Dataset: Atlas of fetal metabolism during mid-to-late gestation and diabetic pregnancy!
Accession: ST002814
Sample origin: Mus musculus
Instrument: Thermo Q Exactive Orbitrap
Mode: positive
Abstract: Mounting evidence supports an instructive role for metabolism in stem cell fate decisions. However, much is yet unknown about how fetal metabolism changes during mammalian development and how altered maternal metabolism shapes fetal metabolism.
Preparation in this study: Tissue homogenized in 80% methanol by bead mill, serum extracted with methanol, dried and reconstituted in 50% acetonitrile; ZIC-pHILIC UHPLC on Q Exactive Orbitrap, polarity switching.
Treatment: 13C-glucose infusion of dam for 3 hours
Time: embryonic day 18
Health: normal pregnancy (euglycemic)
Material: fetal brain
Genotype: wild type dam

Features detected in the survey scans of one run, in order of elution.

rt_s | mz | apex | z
559 | 343.0383 | 2.0e4 | -
559 | 305.0525 | 2.0e4 | -
562 | 292.1318 | 2.0e5 | -
562 | 293.1351 | 1.2e5 | -
562 | 226.0549 | 5.7e4 | -
562 | 294.1387 | 4.2e4 | -
562 | 240.9240 | 3.0e4 | -
562 | 319.1595 | 2.9e4 | -
562 | 246.9841 | 2.0e4 | -
565 | 586.0925 | 1.4e5 | -
565 | 587.0961 | 1.3e5 | 1
565 | 590.1063 | 8.4e4 | -
565 | 589.0416 | 5.4e4 | -
565 | 205.1176 | 4.8e4 | -
565 | 309.1642 | 3.5e4 | -
565 | 337.1701 | 2.8e4 | -
565 | 198.0269 | 2.7e4 | -
565 | 333.0577 | 2.4e4 | -
565 | 665.0361 | 2.2e4 | -
568 | 502.9836 | 2.8e4 | -
568 | 145.1330 | 2.2e4 | -
568 | 175.0820 | 1.4e4 | -
571 | 260.0518 | 1.2e5 | -
571 | 684.2524 | 7.4e4 | 1
571 | 725.9224 | 3.9e4 | -
571 | 681.3527 | 2.8e4 | -
571 | 681.4956 | 1.9e4 | -
571 | 186.1482 | 1.5e4 | -
571 | 117.0657 | 1.1e4 | -
574 | 212.1271 | 1.8e5 | -
574 | 212.0581 | 1.4e5 | -
574 | 621.5667 | 1.3e5 | -
574 | 327.5948 | 1.2e5 | 2
574 | 627.9459 | 1.0e5 | -
574 | 681.0665 | 6.6e4 | -
574 | 828.0860 | 5.8e4 | 2
574 | 596.1840 | 5.3e4 | -
574 | 649.0192 | 4.8e4 | -
574 | 621.8169 | 4.3e4 | -
574 | 595.9334 | 4.1e4 | 2
574 | 605.9770 | 3.4e4 | -
574 | 680.9228 | 3.2e4 | -
574 | 538.0811 | 3.1e4 | -
574 | 911.9997 | 3.1e4 | -
574 | 214.9701 | 2.8e4 | -
574 | 649.9281 | 1.9e4 | -
574 | 508.0314 | 1.8e4 | -
574 | 719.0872 | 1.7e4 | -
574 | 95.0605 | 1.2e4 | -
574 | 157.0279 | 1.1e4 | -
578 | 709.7886 | 2.0e5 | -
578 | 710.0748 | 2.0e5 | -
578 | 621.3162 | 1.8e5 | -
578 | 621.4415 | 1.6e5 | -
578 | 621.1910 | 1.5e5 | 2
578 | 139.0173 | 1.5e5 | -
578 | 546.9965 | 1.0e5 | 1
578 | 710.3613 | 1.0e5 | -
578 | 136.0612 | 9.2e4 | -
578 | 596.0585 | 5.4e4 | 2
578 | 276.1944 | 5.1e4 | -
578 | 180.0437 | 4.6e4 | -
578 | 681.2097 | 4.5e4 | -
578 | 586.9734 | 4.1e4 | -
578 | 426.9895 | 3.6e4 | -
578 | 750.0662 | 2.9e4 | -
578 | 589.0065 | 2.6e4 | -
578 | 299.3041 | 2.6e4 | -
578 | 621.9426 | 2.3e4 | -
578 | 629.9456 | 2.2e4 | -
578 | 152.0558 | 1.8e4 | -
578 | 176.0369 | 1.8e4 | -
578 | 468.0033 | 1.5e4 | -
578 | 279.1003 | 1.1e4 | -
578 | 142.1221 | 1.0e4 | -
581 | 709.9318 | 2.0e5 | -
581 | 319.1119 | 1.9e5 | -
581 | 212.0860 | 1.8e5 | -
581 | 281.0723 | 1.2e5 | -
581 | 284.0823 | 1.1e5 | -
581 | 768.0293 | 8.3e4 | 1
581 | 264.0460 | 6.8e4 | -
581 | 283.2811 | 6.3e4 | -
581 | 212.0133 | 6.0e4 | -
581 | 710.5041 | 6.0e4 | -
581 | 267.0557 | 5.8e4 | -
581 | 709.6450 | 5.6e4 | 1
581 | 280.2621 | 5.2e4 | -
581 | 127.0386 | 4.8e4 | -
581 | 244.0287 | 4.8e4 | -
581 | 282.0757 | 4.6e4 | -
581 | 212.1365 | 4.5e4 | -
581 | 207.0048 | 4.3e4 | -
581 | 228.0251 | 4.0e4 | -
581 | 97.9914 | 3.9e4 | -
581 | 827.9195 | 3.9e4 | 3
581 | 790.0006 | 3.9e4 | -
581 | 472.1228 | 3.8e4 | -
581 | 212.0496 | 3.7e4 | -
581 | 246.0355 | 3.6e4 | -
581 | 364.0985 | 3.4e4 | -
581 | 231.0352 | 3.1e4 | -
581 | 283.0791 | 3.0e4 | -
581 | 274.0131 | 3.0e4 | -
581 | 993.3011 | 2.6e4 | -
581 | 417.1594 | 2.2e4 | -
581 | 422.1742 | 1.9e4 | -
581 | 162.1117 | 1.9e4 | -
581 | 680.7798 | 1.8e4 | -
581 | 247.0390 | 1.5e4 | -
581 | 284.2936 | 1.4e4 | -
581 | 201.1116 | 1.3e4 | -
584 | 283.0175 | 1.8e5 | -
584 | 277.1017 | 7.5e4 | -
584 | 621.0653 | 6.5e4 | 1
584 | 262.1380 | 5.6e4 | -
584 | 521.0641 | 5.0e4 | -
584 | 551.9503 | 4.9e4 | 1
584 | 744.0794 | 4.7e4 | -
584 | 462.1919 | 3.3e4 | -
584 | 503.1016 | 3.0e4 | -
584 | 249.0454 | 2.9e4 | -
584 | 98.9843 | 2.6e4 | -
584 | 266.0523 | 2.4e4 | -
584 | 304.0779 | 2.0e4 | -
584 | 993.9021 | 2.0e4 | -
584 | 238.1790 | 1.6e4 | -
584 | 224.1273 | 1.4e4 | -
584 | 211.1686 | 1.1e4 | -
587 | 710.2179 | 1.5e5 | -
587 | 290.1444 | 7.6e4 | -
587 | 386.2302 | 5.3e4 | -
587 | 265.0548 | 4.8e4 | -
587 | 320.1075 | 4.0e4 | -
587 | 221.1483 | 3.0e4 | -
587 | 993.5022 | 2.9e4 | -
587 | 285.0240 | 2.7e4 | -
587 | 993.7025 | 2.1e4 | -
587 | 174.1271 | 1.1e4 | -
590 | 276.1543 | 8.9e4 | -
590 | 305.1510 | 7.3e4 | -
590 | 313.1740 | 4.6e4 | -
590 | 88.0381 | 4.5e4 | -
590 | 304.1598 | 4.2e4 | -
590 | 145.0966 | 2.7e4 | -
590 | 360.1482 | 2.2e4 | -
590 | 176.1407 | 2.1e4 | -
590 | 115.0945 | 1.6e4 | -
590 | 277.1980 | 1.3e4 | -
593 | 488.1617 | 1.4e5 | 1
593 | 812.0902 | 8.4e4 | 1
593 | 565.1253 | 6.4e4 | -
593 | 834.0621 | 4.9e4 | 1
593 | 587.1074 | 4.8e4 | -
593 | 257.1480 | 4.6e4 | -
593 | 451.1651 | 3.6e4 | -
593 | 827.7506 | 2.6e4 | -
593 | 378.1489 | 1.9e4 | -
593 | 332.1839 | 1.7e4 | -
593 | 432.2359 | 1.7e4 | -
593 | 454.1582 | 1.4e4 | -
593 | 225.1222 | 1.3e4 | -
593 | 354.2833 | 1.1e4 | -
596 | 322.1227 | 1.7e5 | -
596 | 350.1539 | 1.3e5 | 1
596 | 612.1782 | 1.3e5 | -
596 | 263.0860 | 1.2e5 | -
596 | 446.1149 | 1.2e5 | -
596 | 158.0438 | 9.9e4 | -
596 | 212.1306 | 9.6e4 | -
596 | 424.1540 | 8.6e4 | -
596 | 547.1622 | 8.3e4 | -
596 | 144.9816 | 8.0e4 | -
596 | 228.1949 | 6.4e4 | -
596 | 212.0727 | 6.1e4 | -
596 | 269.0755 | 5.4e4 | -
596 | 76.2734 | 4.6e4 | -
596 | 241.0805 | 4.5e4 | -
596 | 394.1436 | 4.1e4 | -
596 | 368.0926 | 3.3e4 | -
596 | 363.1489 | 3.2e4 | -
596 | 708.1133 | 3.1e4 | -
596 | 460.1653 | 2.9e4 | -
596 | 246.1325 | 2.6e4 | -
596 | 146.0806 | 2.4e4 | -
596 | 468.0968 | 2.4e4 | -
596 | 217.0811 | 2.3e4 | -
596 | 384.0691 | 2.3e4 | -
596 | 365.2051 | 2.2e4 | -
596 | 425.0419 | 2.1e4 | -
596 | 452.1488 | 2.0e4 | -
596 | 384.2192 | 1.5e4 | -
596 | 118.0722 | 1.1e4 | -
600 | 192.0495 | 8.6e4 | -
600 | 290.0968 | 7.8e4 | -
600 | 349.0602 | 6.0e4 | -
600 | 186.9996 | 5.6e4 | -
600 | 828.4203 | 4.3e4 | -
600 | 447.0369 | 3.7e4 | -
600 | 204.0263 | 3.4e4 | -
